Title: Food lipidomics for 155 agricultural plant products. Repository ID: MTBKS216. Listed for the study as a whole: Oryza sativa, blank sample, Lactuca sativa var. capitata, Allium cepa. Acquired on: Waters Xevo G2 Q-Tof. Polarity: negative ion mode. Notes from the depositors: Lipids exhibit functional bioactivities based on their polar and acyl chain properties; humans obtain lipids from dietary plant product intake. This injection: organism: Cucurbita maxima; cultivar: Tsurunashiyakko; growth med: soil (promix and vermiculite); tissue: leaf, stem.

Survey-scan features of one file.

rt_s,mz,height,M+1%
259,691.435,2.6e2,-
259,870.560,2.6e2,-
260,137.008,2.5e2,-
260,831.498,2.2e2,-
261,776.564,3.0e2,-
262,792.542,7.3e2,-
262,896.570,5.6e2,-
263,817.560,8.0e2,-
263,766.530,6.9e2,-
263,837.576,5.1e2,-
263,769.562,5.1e2,-
265,320.718,2.5e2,-
266,219.847,6.9e2,-
266,1045.522,6.3e2,-
266,687.501,5.0e2,-
266,1015.554,3.4e2,-
266,988.526,2.4e2,-
266,929.475,2.1e2,-
267,1097.391,5.4e2,-
267,1093.367,3.7e2,-
267,1062.544,2.7e2,-
268,806.586,7.5e2,-
268,195.814,7.3e2,-
268,957.509,7.2e2,-
268,1005.472,5.1e2,-
268,1094.390,4.4e2,-
268,160.839,2.7e2,-
268,1016.532,2.5e2,-
268,1596.001,2.3e2,-
269,1036.529,5.6e2,-
269,975.525,4.6e2,-
269,199.807,3.6e2,-
269,977.544,2.6e2,-
269,998.543,2.1e2,-
270,1014.541,4.5e2,-
270,1007.519,3.2e2,-
271,1021.517,6.8e2,-
271,1037.578,2.1e2,-
272,158.975,4.2e2,-
273,877.539,6.4e2,-
